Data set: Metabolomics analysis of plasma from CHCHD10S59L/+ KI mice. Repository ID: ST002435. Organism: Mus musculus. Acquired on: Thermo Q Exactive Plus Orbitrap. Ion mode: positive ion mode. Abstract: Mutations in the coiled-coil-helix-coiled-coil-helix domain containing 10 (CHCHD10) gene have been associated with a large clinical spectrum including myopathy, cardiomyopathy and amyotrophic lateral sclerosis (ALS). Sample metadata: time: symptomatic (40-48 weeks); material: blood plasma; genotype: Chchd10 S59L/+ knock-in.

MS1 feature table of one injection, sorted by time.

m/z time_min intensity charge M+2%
114.092 5.89 6.6e5 - -
171.077 5.89 3.2e5 - -
123.056 5.89 1.9e5 - -
184.170 5.90 2.4e5 - -
117.058 5.90 8.4e5 - -
150.128 5.90 5.3e5 1 -
102.056 5.91 2.6e5 - -
73.029 5.91 2.4e5 - -
89.108 5.91 2.0e5 - -
112.051 5.91 2.0e5 - -
143.073 5.91 9.4e5 - -
142.065 5.91 7.2e5 1 -
115.055 5.91 6.6e5 - -
218.093 5.91 4.7e5 - -
346.156 5.91 4.6e5 - -
100.076 5.91 4.1e5 - -
206.095 5.91 3.8e5 - -
120.102 5.91 3.6e5 - -
666.190 5.91 3.0e5 1 -
164.144 5.91 2.0e5 - -
185.093 5.91 1.8e5 - -
160.076 5.92 7.1e5 1 -
221.093 5.92 3.1e5 - -
494.813 5.92 2.5e5 - -
702.167 5.92 2.4e5 1 -
114.056 5.92 2.9e5 - -
157.076 5.93 1.2e6 - -
158.084 5.93 8.3e5 1 8
143.082 5.93 6.6e5 - -
409.188 5.93 5.8e5 1 -
111.056 5.93 5.3e5 - -
113.071 5.93 4.7e5 - -
70.066 5.93 4.5e5 - -
203.103 5.93 2.8e5 - -
175.087 5.93 2.7e5 - -
153.066 5.93 2.5e5 - -
129.066 5.93 2.4e5 - -
95.061 5.93 2.4e5 - -
231.098 5.93 2.3e5 - -
127.087 5.93 2.1e5 - -
201.087 5.93 2.0e5 - -
114.067 5.93 1.5e6 - -
136.112 5.93 6.4e5 - -
145.076 5.93 5.5e5 - -
94.066 5.93 4.7e5 - -
181.109 5.93 3.2e5 - -
158.060 5.93 2.6e5 - -
173.071 5.93 1.8e5 - -
192.066 5.93 1.2e6 1 -
243.054 5.93 1.1e6 1 9
136.076 5.93 5.3e5 - -
123.100 5.93 2.8e5 - -
120.081 5.93 2.7e5 - -
380.096 5.93 2.4e5 - -
364.122 5.94 1.1e6 1 -
174.149 5.94 2.4e5 - -
120.045 5.94 1.9e5 - -
231.074 5.94 5.0e5 1 -
217.098 5.94 2.9e5 - -
166.087 5.95 6.6e5 - -
73.029 5.95 1.9e5 - -
158.118 5.95 7.4e5 1 -
114.092 5.95 5.1e5 - -
316.249 5.96 1.5e6 1 -
475.134 5.96 4.1e5 1 -
253.056 5.96 2.2e5 - -
61.041 5.96 7.3e5 - -
543.121 5.96 1.9e5 - -
317.049 5.97 2.4e5 - -
385.037 5.97 6.4e5 1 -
136.048 5.97 2.8e5 - -
425.216 5.97 2.0e5 - -
215.126 5.99 3.6e5 1 -
83.061 6.00 1.1e6 - -
173.079 6.00 6.4e5 1 -
217.105 6.00 4.3e5 1 -
116.107 6.01 2.0e5 - -
174.124 6.01 6.4e5 - -
314.233 6.02 4.8e5 - -
200.053 6.03 2.0e5 - -
226.864 6.04 2.4e5 - -
158.985 6.05 4.4e5 - -
231.067 6.05 2.2e5 - -
305.158 6.05 1.8e5 - -
91.000 6.06 2.9e5 - -
61.041 6.06 6.3e5 - -
227.041 6.06 4.9e5 - -
694.834 6.07 3.7e5 - -
108.988 6.07 2.1e5 - -
159.016 6.07 2.0e5 - -
626.846 6.07 3.7e5 - -
762.822 6.07 2.4e5 - -
202.069 6.07 9.9e5 - -
327.117 6.07 4.0e5 - -
169.986 6.07 2.9e5 - -
203.053 6.07 2.9e5 - -
319.151 6.08 6.3e5 - -
245.075 6.08 3.5e5 - -
82.946 6.08 5.3e5 - -
211.070 6.08 5.0e5 - -
